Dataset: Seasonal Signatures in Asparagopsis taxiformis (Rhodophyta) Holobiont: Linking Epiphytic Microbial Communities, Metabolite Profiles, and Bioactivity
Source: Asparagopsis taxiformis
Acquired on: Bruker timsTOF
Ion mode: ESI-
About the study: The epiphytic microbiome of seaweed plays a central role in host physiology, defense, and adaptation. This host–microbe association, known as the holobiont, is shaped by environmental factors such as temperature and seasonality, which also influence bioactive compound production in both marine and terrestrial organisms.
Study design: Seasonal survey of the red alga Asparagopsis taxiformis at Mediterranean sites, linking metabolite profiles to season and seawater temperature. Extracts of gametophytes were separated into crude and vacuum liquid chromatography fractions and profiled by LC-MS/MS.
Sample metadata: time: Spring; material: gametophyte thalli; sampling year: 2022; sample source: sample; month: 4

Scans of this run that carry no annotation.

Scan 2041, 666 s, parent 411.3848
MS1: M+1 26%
{411.3831, 10000}, {312.2758, 927}

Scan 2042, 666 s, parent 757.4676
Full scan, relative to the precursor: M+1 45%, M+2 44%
{116.9288, 10000}, {114.9341, 1031}, {117.9281, 460}, {227.2005, 366}, {757.4611, 320}, {249.1856, 304}, {283.2666, 222}, {693.3802, 201}

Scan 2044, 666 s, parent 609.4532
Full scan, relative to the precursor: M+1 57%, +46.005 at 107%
{533.3518, 10000}, {609.4510, 3491}, {531.3693, 1973}, {546.2903, 1247}, {528.1688, 930}

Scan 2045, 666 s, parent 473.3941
{311.2955, 10000}, {219.0872, 9556}, {457.3521, 8217}, {387.2752, 5477}, {302.2178, 3632}, {394.3512, 2866}, {329.2811, 2547}

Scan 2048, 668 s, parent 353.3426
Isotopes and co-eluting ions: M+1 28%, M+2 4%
{353.3432, 10000}, {116.9266, 488}

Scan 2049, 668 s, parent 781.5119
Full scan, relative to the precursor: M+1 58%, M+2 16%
{249.1864, 10000}, {253.2165, 7827}, {489.3070, 3027}, {250.1898, 1833}, {251.2014, 1320}, {254.2202, 1289}, {721.4864, 1067}, {490.3118, 870}, {235.0837, 664}, {702.5508, 601}, {722.4881, 593}, {126.9040, 569}, {179.0597, 553}, {467.2693, 553}

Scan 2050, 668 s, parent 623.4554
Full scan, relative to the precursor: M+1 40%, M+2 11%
{171.1384, 10000}, {363.1808, 9639}, {265.1810, 7769}, {623.4462, 7192}, {319.1913, 5684}, {113.0245, 5322}, {293.1646, 5181}, {237.1499, 4531}, {449.3260, 4390}, {367.2842, 3884}, {135.0499, 3596}, {126.9037, 3237}, {266.1815, 3022}, {494.3235, 2949}

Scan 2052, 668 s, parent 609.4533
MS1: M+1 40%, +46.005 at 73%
{533.3534, 10000}, {609.4542, 4966}, {531.3689, 2966}, {534.3565, 1793}, {593.3116, 1541}, {281.2515, 1426}, {325.1839, 1218}

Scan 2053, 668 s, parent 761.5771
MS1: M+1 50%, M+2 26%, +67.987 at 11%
{116.9284, 10000}, {117.9287, 1345}, {761.5757, 1090}, {161.1002, 501}, {329.2905, 331}, {118.9313, 220}, {118.9273, 213}

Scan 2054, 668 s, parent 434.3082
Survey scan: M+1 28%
{337.3113, 10000}, {312.2914, 3403}, {313.3011, 2175}, {338.3113, 2000}

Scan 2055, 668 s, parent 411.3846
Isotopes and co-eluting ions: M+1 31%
{411.3869, 10000}

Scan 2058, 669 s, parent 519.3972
{473.3859, 10000}, {474.3872, 3235}, {475.3774, 461}

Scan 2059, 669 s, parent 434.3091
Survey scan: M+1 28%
{312.2867, 10000}, {251.2378, 7222}, {337.3108, 7109}, {139.0208, 5444}, {277.2551, 4443}, {339.3280, 4221}

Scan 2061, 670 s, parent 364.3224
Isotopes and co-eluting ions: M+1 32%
{305.1994, 10000}, {364.3212, 7310}, {219.0883, 3567}, {289.1678, 1663}, {327.2897, 897}

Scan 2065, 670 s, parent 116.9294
{116.9286, 10000}, {100.9260, 3833}

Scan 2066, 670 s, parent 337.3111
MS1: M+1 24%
{337.3115, 10000}, {336.3264, 2190}

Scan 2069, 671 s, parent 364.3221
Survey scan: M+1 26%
{305.1974, 10000}, {364.3229, 4048}, {289.1695, 1349}, {219.0867, 952}, {306.1952, 651}

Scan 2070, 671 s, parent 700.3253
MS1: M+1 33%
{641.5734, 10000}, {642.5754, 3127}, {312.2901, 414}

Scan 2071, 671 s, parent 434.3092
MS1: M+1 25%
{338.3133, 10000}, {391.3941, 7544}

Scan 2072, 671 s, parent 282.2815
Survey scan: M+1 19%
{281.2489, 10000}

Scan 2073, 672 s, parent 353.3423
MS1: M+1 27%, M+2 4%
{353.3432, 10000}

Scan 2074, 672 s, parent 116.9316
{116.9286, 10000}, {100.9263, 3647}, {101.5617, 140}

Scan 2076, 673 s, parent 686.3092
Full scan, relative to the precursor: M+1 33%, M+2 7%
{641.5722, 10000}, {642.5743, 5205}, {126.9054, 823}, {116.9263, 518}, {312.2914, 484}, {639.3594, 407}, {134.8975, 399}, {643.5813, 374}, {534.3508, 331}, {330.2906, 323}, {357.2844, 323}

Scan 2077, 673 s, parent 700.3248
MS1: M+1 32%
{641.5737, 10000}, {642.5760, 3013}, {312.2921, 574}, {643.5763, 241}

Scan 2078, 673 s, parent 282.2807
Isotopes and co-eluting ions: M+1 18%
{281.2505, 10000}, {282.2839, 5635}

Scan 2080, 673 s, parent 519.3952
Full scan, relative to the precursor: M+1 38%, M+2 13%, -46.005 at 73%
{473.3864, 10000}, {474.3872, 3889}, {255.2308, 626}, {161.0992, 473}, {475.3920, 473}

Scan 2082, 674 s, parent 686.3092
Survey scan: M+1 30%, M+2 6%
{641.5729, 10000}, {642.5755, 4307}, {312.2899, 894}, {134.8965, 523}, {313.2953, 377}, {641.6167, 262}, {353.3495, 255}

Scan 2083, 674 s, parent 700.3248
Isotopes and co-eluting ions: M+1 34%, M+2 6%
{641.5732, 10000}, {642.5759, 3091}, {312.2900, 819}, {643.5749, 253}

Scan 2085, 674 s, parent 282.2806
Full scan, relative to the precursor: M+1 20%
{281.2481, 10000}

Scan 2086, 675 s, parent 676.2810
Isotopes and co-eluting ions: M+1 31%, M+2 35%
{116.9288, 10000}, {118.9283, 3250}, {284.2852, 2549}, {598.4720, 2200}

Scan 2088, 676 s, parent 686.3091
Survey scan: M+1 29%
{641.5724, 10000}, {642.5769, 3411}, {312.2898, 1110}, {329.2902, 350}, {283.1790, 331}, {641.6110, 264}, {126.9059, 258}, {137.0249, 245}, {137.8931, 245}

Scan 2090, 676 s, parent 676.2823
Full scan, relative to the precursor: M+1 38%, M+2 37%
{116.9283, 10000}, {631.5320, 2683}, {209.0562, 1902}

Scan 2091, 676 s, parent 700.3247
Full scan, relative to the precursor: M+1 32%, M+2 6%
{641.5734, 10000}, {642.5782, 3137}, {312.2917, 833}, {516.2875, 209}

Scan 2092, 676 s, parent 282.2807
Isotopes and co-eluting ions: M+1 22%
{281.2502, 10000}

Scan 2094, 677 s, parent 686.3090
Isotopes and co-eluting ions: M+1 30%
{641.5737, 10000}, {642.5744, 1927}, {126.9056, 565}, {134.8962, 521}, {312.2949, 477}, {312.2856, 464}, {624.5131, 245}

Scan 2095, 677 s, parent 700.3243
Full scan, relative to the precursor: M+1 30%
{641.5735, 10000}, {642.5753, 3459}, {312.2918, 1204}, {313.2940, 332}, {516.2896, 280}, {476.2743, 227}, {496.2819, 219}

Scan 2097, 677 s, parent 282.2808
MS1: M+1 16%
{281.2484, 10000}

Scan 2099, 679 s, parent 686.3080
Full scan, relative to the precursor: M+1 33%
{641.5730, 10000}, {642.5746, 5601}, {624.5236, 782}, {312.2898, 699}, {116.9287, 594}, {535.3569, 553}, {496.2841, 490}, {255.2326, 469}, {357.2831, 469}, {126.9050, 417}, {641.5216, 407}, {602.9077, 386}

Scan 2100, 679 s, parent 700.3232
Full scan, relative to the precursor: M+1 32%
{641.5735, 10000}, {642.5768, 2588}, {312.2912, 1005}, {313.2932, 252}, {643.5721, 215}

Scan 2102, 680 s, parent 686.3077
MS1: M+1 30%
{641.5750, 10000}, {642.5775, 2524}, {126.9058, 900}, {312.2922, 856}, {624.5271, 715}, {134.8931, 609}, {625.5250, 556}, {130.9415, 494}, {116.9292, 450}, {640.4601, 424}, {476.2743, 353}

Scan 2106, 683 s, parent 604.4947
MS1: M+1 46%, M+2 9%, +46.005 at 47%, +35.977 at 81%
{324.2549, 10000}, {557.4630, 8193}, {604.4977, 7954}, {126.9040, 7593}, {506.4780, 6143}

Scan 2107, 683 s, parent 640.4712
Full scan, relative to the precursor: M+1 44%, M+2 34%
{161.0987, 10000}, {604.4984, 9873}

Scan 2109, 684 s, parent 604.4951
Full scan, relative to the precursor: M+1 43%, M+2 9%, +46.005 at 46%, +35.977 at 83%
{604.4913, 10000}, {324.2555, 5083}, {325.2579, 4194}, {126.9047, 4033}, {269.2087, 3792}

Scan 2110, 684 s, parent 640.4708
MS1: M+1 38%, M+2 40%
{604.4943, 10000}, {161.1011, 8027}, {640.4701, 4519}, {605.4990, 2356}, {578.4266, 1875}

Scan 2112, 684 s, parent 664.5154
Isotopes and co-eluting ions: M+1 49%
{604.4956, 10000}, {617.4844, 4863}, {605.4959, 3992}, {363.1852, 3013}, {531.3736, 2441}, {618.4868, 2360}, {602.4565, 2133}, {601.4520, 2087}, {532.3757, 1198}, {606.5049, 962}, {619.4830, 826}, {619.4924, 817}, {294.2418, 735}, {603.4559, 708}

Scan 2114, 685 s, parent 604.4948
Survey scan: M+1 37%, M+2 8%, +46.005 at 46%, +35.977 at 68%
{604.4981, 10000}, {294.2493, 3103}, {130.9423, 2856}, {326.2659, 1871}, {527.2014, 1871}

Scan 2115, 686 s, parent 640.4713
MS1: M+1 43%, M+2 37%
{640.4685, 10000}, {604.4975, 9116}, {605.5045, 8232}, {161.1004, 3206}

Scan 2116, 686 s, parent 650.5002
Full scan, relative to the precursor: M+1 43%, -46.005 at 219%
{604.4948, 10000}, {605.4970, 3870}, {606.5032, 580}, {586.4687, 406}, {116.9299, 389}, {604.5267, 356}, {604.5413, 331}, {294.2417, 307}

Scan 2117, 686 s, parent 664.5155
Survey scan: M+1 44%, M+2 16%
{604.4946, 10000}, {617.4832, 3875}, {605.4959, 3398}, {618.4841, 2651}, {531.3712, 1443}, {606.4995, 1342}, {363.1845, 1329}, {602.4504, 1019}, {601.4569, 759}, {532.3726, 747}, {619.4795, 576}, {364.1858, 563}, {603.4488, 468}, {365.1815, 430}

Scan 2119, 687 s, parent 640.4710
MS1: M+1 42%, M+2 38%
{604.4998, 10000}, {640.4673, 7598}, {161.1028, 6313}, {605.4977, 4414}

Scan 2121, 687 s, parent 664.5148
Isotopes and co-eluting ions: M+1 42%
{604.4948, 10000}, {617.4858, 2273}, {605.4966, 2223}, {618.4850, 1980}, {531.3740, 1455}, {363.1863, 1366}, {601.4506, 1035}, {619.4857, 697}, {532.3546, 625}, {603.4529, 592}, {619.4619, 503}, {532.3791, 492}, {606.4952, 481}, {294.2419, 420}

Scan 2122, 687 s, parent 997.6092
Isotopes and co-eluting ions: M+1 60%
{937.5894, 10000}, {938.5903, 6104}, {939.5889, 1727}, {379.1223, 1669}, {301.2213, 1552}, {302.2212, 1405}, {681.3508, 1361}, {398.1346, 1157}, {255.2317, 1142}, {397.1392, 1113}, {699.3522, 1010}, {397.1325, 922}, {415.1458, 761}, {635.3702, 659}

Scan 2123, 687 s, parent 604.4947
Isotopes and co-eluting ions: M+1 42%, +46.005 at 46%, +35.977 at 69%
{604.5017, 10000}, {324.2532, 4258}, {126.9041, 3872}, {325.2577, 2517}

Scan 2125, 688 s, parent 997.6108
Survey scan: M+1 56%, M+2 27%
{937.5909, 10000}, {938.5934, 6807}, {301.2178, 2854}, {997.6143, 2249}, {939.5983, 1731}, {653.3823, 1613}, {379.1245, 1228}, {397.1384, 1183}, {681.3460, 1183}, {255.2376, 1154}, {635.3560, 1154}, {126.9067, 873}, {937.5281, 754}, {635.3749, 681}

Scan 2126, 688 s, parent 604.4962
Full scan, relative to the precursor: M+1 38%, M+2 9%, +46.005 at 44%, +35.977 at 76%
{604.4958, 10000}, {126.9037, 3108}, {294.2424, 3108}, {130.9458, 2771}

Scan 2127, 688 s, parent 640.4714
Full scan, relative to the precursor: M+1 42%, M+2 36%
{604.4939, 10000}, {640.4726, 8569}, {161.0995, 4580}, {605.4937, 3152}, {163.0983, 2856}, {162.1002, 2365}, {270.2388, 2118}

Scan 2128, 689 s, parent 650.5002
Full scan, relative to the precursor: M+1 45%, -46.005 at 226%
{604.4929, 10000}, {605.4960, 3770}, {606.4988, 805}, {116.9299, 443}

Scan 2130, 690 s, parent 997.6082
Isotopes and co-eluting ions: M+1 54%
{937.5878, 10000}, {938.5941, 6704}, {301.2197, 3511}, {939.5952, 2426}, {397.1338, 2169}, {379.1213, 2130}, {635.3582, 1953}, {681.3535, 1854}, {653.3762, 1794}, {997.6113, 1558}, {682.3572, 1342}, {699.3595, 947}, {301.1974, 887}, {656.4075, 868}

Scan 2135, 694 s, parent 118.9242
{118.9241, 10000}, {100.9254, 2732}, {101.9252, 2449}

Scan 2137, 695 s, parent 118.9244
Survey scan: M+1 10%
{100.9266, 10000}, {118.9246, 9141}, {101.9238, 3987}

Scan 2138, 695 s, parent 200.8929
{100.9686, 10000}, {200.8951, 8149}

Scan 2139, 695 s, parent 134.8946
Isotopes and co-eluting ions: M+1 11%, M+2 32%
{134.8949, 10000}

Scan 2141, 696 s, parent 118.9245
{118.9243, 10000}, {100.9252, 6284}, {101.9241, 1915}, {102.9288, 911}

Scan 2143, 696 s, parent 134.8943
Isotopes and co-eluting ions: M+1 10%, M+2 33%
{134.8942, 10000}

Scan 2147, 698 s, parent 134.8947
{134.8946, 10000}

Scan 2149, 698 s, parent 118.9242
{118.9244, 10000}, {100.9261, 4487}

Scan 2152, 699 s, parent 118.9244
{118.9248, 10000}, {100.9262, 3362}, {101.9239, 2025}, {101.9303, 548}

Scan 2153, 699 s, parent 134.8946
{134.8942, 10000}, {100.9274, 1134}

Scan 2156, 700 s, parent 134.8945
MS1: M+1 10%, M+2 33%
{134.8946, 10000}

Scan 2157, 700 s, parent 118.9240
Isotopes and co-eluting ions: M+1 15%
{118.9243, 10000}, {100.9261, 2404}, {101.9252, 1945}

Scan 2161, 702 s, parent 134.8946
{134.8946, 10000}

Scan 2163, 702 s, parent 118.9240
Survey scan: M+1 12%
{118.9240, 10000}, {100.9265, 1549}, {101.9248, 1172}

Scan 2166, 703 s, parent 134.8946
{134.8943, 10000}, {100.9257, 1206}

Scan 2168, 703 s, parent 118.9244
{118.9246, 10000}, {102.9302, 1877}, {100.9260, 1840}, {101.9299, 651}

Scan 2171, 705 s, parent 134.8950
{134.8944, 10000}

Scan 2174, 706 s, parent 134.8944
{134.8941, 10000}, {100.9276, 1099}

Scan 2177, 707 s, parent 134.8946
{134.8947, 10000}, {100.9263, 896}

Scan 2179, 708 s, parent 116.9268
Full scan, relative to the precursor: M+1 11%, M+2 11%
{116.9283, 10000}, {100.9262, 5991}

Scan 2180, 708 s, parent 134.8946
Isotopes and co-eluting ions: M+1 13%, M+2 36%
{134.8955, 10000}, {100.9259, 1704}, {118.9005, 649}

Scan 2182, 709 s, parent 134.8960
{134.8949, 10000}, {100.9246, 894}

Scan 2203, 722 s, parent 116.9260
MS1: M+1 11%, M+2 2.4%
{116.9284, 10000}, {100.9255, 1345}

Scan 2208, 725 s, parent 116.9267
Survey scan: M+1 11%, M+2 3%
{116.9284, 10000}, {100.9262, 1528}

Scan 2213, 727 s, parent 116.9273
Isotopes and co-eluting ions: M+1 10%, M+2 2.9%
{116.9285, 10000}, {100.9262, 3218}

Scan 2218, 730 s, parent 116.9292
{116.9278, 10000}, {100.9258, 7573}

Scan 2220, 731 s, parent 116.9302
{116.9285, 10000}, {100.9265, 2981}

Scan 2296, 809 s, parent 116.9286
{116.9284, 10000}, {100.9268, 2158}

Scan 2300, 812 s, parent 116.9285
{116.9284, 10000}, {100.9261, 5723}

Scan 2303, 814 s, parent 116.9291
{116.9283, 10000}, {100.9268, 7925}

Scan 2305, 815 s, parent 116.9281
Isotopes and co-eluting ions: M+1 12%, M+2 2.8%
{116.9289, 10000}, {100.9261, 3230}

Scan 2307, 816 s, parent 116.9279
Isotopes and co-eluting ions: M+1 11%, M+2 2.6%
{116.9285, 10000}, {100.9259, 7368}

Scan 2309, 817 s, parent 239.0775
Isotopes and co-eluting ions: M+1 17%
{221.0692, 10000}
